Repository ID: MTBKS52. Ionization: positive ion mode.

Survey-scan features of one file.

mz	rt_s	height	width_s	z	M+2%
546.485	1019	5.3e1	6	-	-
686.648	1019	5.1e1	4	-	-
634.868	1019	4.4e1	7	-	-
802.779	1019	2.8e1	8	-	-
838.821	1019	2.6e1	5	-	-
313.230	1019	2.2e1	6	-	-
756.699	1019	1.8e1	3	-	-
870.747	1019	1.6e1	4	-	-
170.093	1019	1.4e1	5	-	-
746.644	1019	1.4e1	6	-	-
536.503	1020	6.2e1	2	-	-
469.920	1020	3.2e1	5	-	-
541.539	1020	2.6e1	9	-	-
575.397	1020	1.7e1	5	-	-
357.255	1020	1.7e1	5	-	-
452.419	1020	1.1e1	4	-	-
107.969	1020	1.0e1	7	-	-
600.533	1020	5.2e1	5	-	-
560.517	1020	5.1e1	4	-	-
754.694	1020	2.2e1	4	-	-
673.896	1020	1.8e1	3	-	-
655.587	1021	3.1e1	4	-	-
651.647	1021	4.3e1	4	-	-
327.238	1021	1.0e1	4	-	-
697.635	1022	6.0e1	5	-	-
186.147	1022	2.1e1	10	-	-
685.435	1022	4.2e1	7	-	-
575.513	1022	4.1e1	3	-	-
504.443	1022	2.2e1	4	-	-
649.628	1023	5.7e1	7	-	-
647.616	1023	5.7e1	6	-	-
572.498	1023	4.2e1	3	-	-
559.487	1023	3.8e1	14	-	-
513.515	1023	2.2e1	4	-	-
385.288	1023	1.9e1	5	-	-
473.351	1023	1.5e1	7	-	-
467.430	1023	1.1e1	5	-	-
577.542	1023	5.4e1	10	-	-
586.511	1023	5.1e1	10	-	-
484.481	1023	3.6e1	7	-	-
802.765	1023	2.6e1	4	-	-
651.851	1023	1.9e1	7	-	-
470.452	1023	1.7e1	3	-	-
534.496	1024	6.4e1	5	-	-
496.470	1024	5.6e1	10	-	-
702.856	1024	4.4e1	4	-	-
613.521	1024	3.2e1	3	-	-
744.739	1024	3.2e1	4	-	-
748.725	1024	2.4e1	5	-	-
515.869	1024	1.9e1	7	-	-
704.678	1024	6.0e1	7	-	-
615.536	1024	5.3e1	5	-	-
569.573	1024	5.2e1	3	-	-
561.494	1024	4.8e1	7	-	-
682.629	1024	4.1e1	6	-	-
129.987	1024	2.9e1	6	-	-
600.546	1025	6.0e1	4	-	-
546.483	1025	5.9e1	7	-	-
589.531	1025	5.8e1	13	-	-
734.743	1025	5.7e1	2	-	-
520.478	1025	5.5e1	16	-	-
393.296	1025	5.0e1	5	-	-
547.488	1025	4.5e1	3	-	-
537.500	1025	4.3e1	5	-	-
653.668	1025	4.0e1	5	-	-
555.553	1025	3.7e1	4	-	-
468.441	1025	3.0e1	5	-	-
509.478	1025	2.7e1	4	-	-
326.869	1025	2.4e1	10	-	-
414.264	1025	2.3e1	5	-	-
583.467	1025	1.8e1	5	-	-
809.844	1025	1.7e1	3	-	-
656.595	1025	6.5e1	8	-	-
637.623	1025	6.1e1	12	-	-
702.672	1025	6.0e1	11	-	-
508.482	1025	5.1e1	7	-	-
700.654	1025	4.9e1	10	-	-
671.596	1025	4.5e1	3	-	-
712.652	1025	3.7e1	3	-	-
411.337	1025	3.5e1	5	-	-
530.843	1025	2.6e1	6	-	-
974.783	1025	2.5e1	2	-	-
661.629	1026	6.5e1	12	-	-
549.503	1026	5.8e1	22	-	-
629.565	1026	5.5e1	8	-	-
598.602	1026	4.6e1	7	-	-
673.617	1026	4.5e1	10	-	-
492.445	1026	3.0e1	7	-	-
217.099	1026	1.3e1	6	-	-
510.487	1026	6.5e1	6	-	-
634.868	1026	5.2e1	4	-	-
657.600	1026	5.1e1	6	-	-
498.488	1026	4.6e1	17	-	-
691.663	1026	4.1e1	6	-	-
728.677	1026	4.1e1	8	-	-
528.537	1026	3.8e1	6	-	-
731.681	1026	3.0e1	3	-	-
726.682	1026	3.0e1	12	-	-
355.280	1026	2.6e1	4	-	-
486.489	1026	2.1e1	10	-	-
506.454	1027	4.2e1	4	-	-
556.571	1027	4.1e1	4	-	-
703.675	1027	4.1e1	5	-	-
146.980	1027	3.8e1	11	-	-
514.527	1027	3.3e1	5	-	-
605.889	1027	3.0e1	16	-	-
521.480	1027	3.0e1	7	-	-
571.484	1027	2.9e1	8	-	-
522.497	1027	6.9e1	5	-	-
512.504	1027	6.8e1	12	-	-
546.492	1027	5.9e1	10	-	-
539.526	1027	5.9e1	11	-	-
589.542	1027	5.2e1	5	-	-
482.459	1027	3.4e1	4	-	-
533.480	1027	3.3e1	3	-	-
725.653	1027	2.6e1	7	-	-
500.515	1027	2.3e1	11	-	-
107.963	1027	2.1e1	6	-	-
785.723	1027	1.6e1	5	-	-
614.543	1028	6.8e1	6	-	-
601.537	1028	5.0e1	10	-	-
542.548	1028	4.8e1	3	-	-
468.451	1028	2.6e1	3	-	-
773.806	1028	2.6e1	10	-	-
481.451	1028	1.4e1	2	-	-
716.695	1028	5.8e1	5	-	-
597.609	1028	4.9e1	11	-	-
313.231	1028	2.2e1	5	-	-
508.472	1029	5.4e1	18	-	-
708.715	1029	4.9e1	7	-	-
682.617	1029	4.8e1	10	-	-
525.510	1029	4.3e1	24	-	-
535.482	1029	3.9e1	6	-	-
443.322	1029	3.9e1	7	-	-
544.488	1029	3.8e1	4	-	-
619.442	1029	3.7e1	4	-	-
724.683	1029	3.1e1	5	-	-
738.697	1029	2.7e1	5	-	-
741.876	1029	2.3e1	3	-	-
760.771	1029	2.2e1	4	-	-
623.601	1029	6.5e1	4	-	-
698.655	1029	5.5e1	3	-	-
643.587	1029	4.7e1	4	-	-
599.513	1029	4.5e1	5	-	-
689.666	1029	4.5e1	6	-	-
482.452	1029	4.2e1	4	-	-
575.395	1029	3.1e1	10	-	-
697.615	1029	3.0e1	5	-	-
497.475	1029	2.9e1	4	-	-
507.450	1029	2.6e1	6	-	-
478.432	1029	2.3e1	9	-	-
855.808	1029	1.6e1	6	-	-
718.688	1030	5.6e1	12	-	-
657.590	1030	5.3e1	8	-	-
494.461	1030	4.1e1	12	-	-
802.777	1030	3.6e1	3	-	-
551.522	1030	6.1e1	12	-	-
686.630	1030	6.0e1	5	-	-
537.503	1030	5.6e1	5	-	-
667.663	1030	5.1e1	3	-	-
556.565	1030	4.9e1	7	-	-
496.480	1030	4.8e1	11	-	-
687.636	1030	4.6e1	9	-	-
701.652	1030	4.0e1	6	-	-
385.287	1030	2.4e1	6	-	-
702.671	1031	6.3e1	3	-	-
600.541	1031	6.1e1	10	-	-
406.323	1031	5.8e1	6	-	-
663.638	1031	5.5e1	4	-	-
469.921	1031	4.2e1	8	-	-
612.623	1031	3.9e1	4	-	-
393.291	1031	3.7e1	6	-	-
537.906	1031	3.4e1	15	-	-
326.882	1031	2.5e1	6	-	-
741.862	1031	2.1e1	3	-	-
603.547	1031	6.8e1	16	-	-
586.519	1031	6.5e1	19	-	-
700.666	1031	5.6e1	20	-	-
561.502	1031	4.5e1	6	-	-
393.300	1031	3.8e1	7	-	-
766.721	1031	3.4e1	14	-	-
505.428	1031	1.8e1	3	-	-
471.330	1031	1.3e1	4	-	-
714.680	1032	5.6e1	9	-	-
558.491	1032	4.6e1	9	-	-
401.934	1032	3.6e1	8	-	-
544.478	1032	3.4e1	5	-	-
541.538	1032	3.3e1	9	-	-
477.404	1032	2.0e1	4	-	-
452.406	1032	1.7e1	3	-	-
617.555	1032	6.5e1	8	-	-
589.535	1032	6.1e1	3	-	-
629.557	1032	5.7e1	21	-	-
714.661	1032	5.1e1	5	-	-
487.362	1032	4.4e1	3	-	-
626.547	1032	4.1e1	4	-	-
571.471	1032	3.1e1	3	-	-
500.507	1032	2.5e1	4	-	-
754.688	1032	2.4e1	9	-	-
468.447	1032	2.4e1	14	-	-
563.519	1033	6.3e1	21	-	-
406.329	1033	4.5e1	6	-	-
542.551	1033	3.5e1	5	-	-
484.478	1033	3.4e1	4	-	-
768.723	1033	1.9e1	4	-	-
642.587	1034	6.6e1	5	-	-
659.615	1034	6.2e1	4	-	-
498.887	1034	6.0e1	8	-	-
651.643	1034	5.9e1	4	-	-
681.690	1034	4.0e1	8	-	-
521.484	1034	2.8e1	4	-	-
809.842	1034	2.5e1	8	-	-
357.257	1034	1.7e1	2	-	-
665.653	1034	5.2e1	5	-	-
532.473	1034	5.2e1	6	-	-
587.519	1034	5.0e1	14	-	-
555.552	1034	4.2e1	4	-	-
598.625	1034	3.4e1	3	-	-
683.607	1034	3.1e1	3	-	-
733.721	1034	2.9e1	5	-	-
497.482	1034	2.7e1	6	-	-
480.442	1034	2.5e1	4	-	-
572.510	1035	5.4e1	7	-	-
700.655	1035	4.6e1	3	-	-
699.633	1035	3.3e1	5	-	-
707.463	1035	2.5e1	7	-	-
572.500	1035	5.0e1	8	-	-
518.459	1035	4.4e1	19	-	-
531.376	1035	4.1e1	3	-	-
533.474	1035	3.1e1	3	-	-
519.460	1035	2.8e1	6	-	-
1006.751	1035	2.2e1	5	-	-
1084.779	1036	3.9e1	5	-	-
745.725	1036	2.4e1	8	-	-
519.446	1036	2.1e1	4	-	-
719.841	1036	1.8e1	5	-	-
782.751	1036	1.6e1	5	-	-
687.655	1036	5.7e1	3	-	-
770.827	1036	5.5e1	6	-	-
1347.873	1036	4.8e1	3	1	-
802.782	1036	3.8e1	5	-	-
777.524	1036	3.8e1	7	-	-
355.273	1036	2.9e1	10	-	-
667.579	1036	2.6e1	7	-	-
464.414	1036	1.8e1	6	-	-
704.688	1037	6.3e1	5	-	-
702.665	1037	6.0e1	6	-	-
701.397	1037	6.0e1	7	1	-
748.520	1037	4.8e1	5	-	-
730.699	1037	4.2e1	8	-	-
443.323	1037	4.2e1	14	-	-
694.716	1037	4.0e1	5	-	-
666.807	1037	3.4e1	8	-	-
530.829	1037	2.4e1	3	-	-
491.437	1037	1.9e1	4	-	-
651.631	1037	6.7e1	5	-	-
736.534	1037	6.4e1	5	-	-
747.514	1037	6.1e1	7	-	-
684.639	1037	5.1e1	4	-	-
1083.770	1037	4.7e1	4	1	-
717.697	1037	3.9e1	3	-	-
742.707	1037	2.8e1	5	-	-
651.866	1037	1.9e1	4	-	-
527.410	1037	1.5e1	4	-	-
870.768	1038	3.2e1	10	-	-
723.549	1038	2.4e1	2	-	-
778.516	1038	2.1e1	6	-	-
479.422	1038	1.6e1	9	-	-
512.502	1038	5.8e1	10	-	-
668.607	1038	5.0e1	5	-	-
671.614	1038	4.7e1	7	-	-
749.530	1038	2.3e1	6	-	-
734.762	1039	5.7e1	5	-	-
157.082	1039	5.7e1	18	-	-
532.464	1039	4.7e1	4	-	-
677.661	1039	3.7e1	5	-	-
486.500	1039	2.5e1	3	-	-
143.064	1039	1.8e1	7	-	-
565.536	1039	6.5e1	3	-	-
520.471	1039	6.0e1	5	-	-
586.525	1039	5.9e1	7	-	-
700.656	1039	5.1e1	3	-	-
613.542	1039	4.0e1	6	-	-
393.294	1039	3.3e1	11	-	-
738.667	1039	3.2e1	9	-	-
355.277	1039	2.6e1	4	-	-
877.826	1039	1.8e1	3	-	-
534.490	1040	6.4e1	6	-	-
684.628	1040	5.2e1	7	-	-
838.822	1040	4.8e1	18	-	-
487.359	1040	4.7e1	7	-	-
406.320	1040	4.5e1	4	-	-
587.509	1040	4.3e1	6	-	-
705.686	1040	4.0e1	6	-	-
544.456	1040	2.8e1	5	-	-
478.428	1040	2.5e1	4	-	-
617.571	1040	6.8e1	5	-	-
643.579	1040	5.4e1	30	-	-
469.916	1040	4.4e1	11	-	-
1074.695	1040	1.7e1	4	-	-
774.719	1040	1.4e1	4	-	-
635.621	1041	6.8e1	5	-	-
645.585	1041	6.3e1	7	-	-
770.838	1041	5.9e1	4	-	-
570.583	1041	5.2e1	6	-	-
532.475	1041	5.1e1	10	-	-
551.526	1041	6.1e1	4	-	-
641.573	1041	5.6e1	4	-	-
661.624	1041	5.5e1	5	-	-
508.480	1041	5.1e1	8	-	-
732.710	1041	4.5e1	7	-	-
722.742	1041	3.0e1	6	-	-
877.813	1041	2.2e1	4	-	-
603.544	1042	6.5e1	4	-	-
601.535	1042	5.7e1	16	-	-
600.528	1042	5.6e1	4	-	-
537.500	1042	5.5e1	8	-	-
629.563	1042	5.1e1	5	-	-
683.630	1042	4.6e1	6	-	-
701.651	1042	4.5e1	4	-	-
571.478	1042	3.4e1	5	-	-
326.871	1042	2.5e1	4	-	-
506.460	1042	4.8e1	8	-	-
559.476	1042	4.6e1	7	-	-
542.543	1042	4.2e1	7	-	-
671.602	1042	4.2e1	6	-	-
484.480	1042	3.3e1	7	-	-
906.802	1042	3.2e1	10	-	-
684.182	1042	2.8e1	7	-	-
567.548	1043	6.4e1	4	-	-
589.529	1043	6.2e1	6	-	-
553.535	1043	5.7e1	2	-	-
675.643	1043	5.6e1	15	-	-
659.607	1043	5.4e1	5	-	-
657.595	1043	4.9e1	8	-	-
700.661	1043	4.8e1	7	-	-
143.067	1043	2.4e1	5	-	-
464.415	1043	1.9e1	7	-	-
647.612	1043	6.0e1	7	-	-
639.637	1043	4.7e1	7	-	-
695.487	1043	4.3e1	3	-	-
577.538	1044	6.2e1	5	-	-
626.554	1044	5.2e1	4	-	-
487.346	1044	3.9e1	3	-	-
669.591	1044	3.5e1	4	-	-
521.477	1044	2.9e1	5	-	-
698.213	1044	2.7e1	4	-	-
938.733	1044	2.4e1	3	-	-
755.668	1044	2.0e1	7	-	-
742.717	1044	3.5e1	6	-	-
747.735	1044	1.6e1	8	-	-
699.191	1044	1.5e1	5	-	-
102.086	1044	1.4e1	5	-	-
700.651	1045	6.5e1	4	-	-
561.496	1045	6.3e1	8	-	-
670.610	1045	6.2e1	21	-	-
496.467	1045	4.5e1	6	-	-
708.671	1045	3.5e1	2	-	-
605.873	1045	3.4e1	6	-	-
530.442	1045	2.5e1	8	-	-
705.697	1045	4.1e1	6	-	-
401.928	1045	3.9e1	4	-	-
712.657	1045	3.6e1	3	-	-
544.480	1045	3.6e1	10	-	-
355.271	1045	2.3e1	4	-	-
871.752	1045	1.4e1	3	-	-
510.489	1046	6.8e1	10	-	-
569.565	1046	5.1e1	10	-	-
716.677	1046	4.4e1	3	-	-
498.486	1046	4.4e1	6	-	-
499.500	1046	2.0e1	5	-	-
702.669	1046	6.5e1	16	-	-
567.565	1046	6.0e1	4	-	-
718.704	1046	4.7e1	7	-	-
627.548	1046	4.3e1	4	-	-
547.491	1046	4.1e1	5	-	-
640.645	1046	3.9e1	4	-	-
583.880	1046	1.9e1	4	-	-
438.399	1046	1.8e1	6	-	-
413.261	1047	5.9e1	6	-	-
539.527	1047	5.8e1	17	-	-
680.671	1047	5.7e1	4	-	-
651.650	1047	5.4e1	5	-	-
549.503	1047	5.3e1	7	-	-
469.912	1047	4.5e1	4	-	-
720.692	1047	4.3e1	4	-	-
726.673	1047	3.8e1	13	-	-
923.780	1047	1.8e1	5	-	-
704.685	1047	6.7e1	15	-	-
560.504	1047	6.4e1	3	-	-
534.486	1047	6.2e1	7	-	-
586.518	1047	6.0e1	6	-	-
689.646	1047	4.9e1	9	-	-
511.493	1047	3.6e1	6	-	-
685.623	1047	3.4e1	3	-	-
443.328	1047	3.3e1	7	-	-
684.195	1047	2.4e1	3	-	-
379.907	1047	1.1e1	4	-	-
645.594	1048	6.4e1	10	-	-
657.598	1048	5.0e1	3	-	-
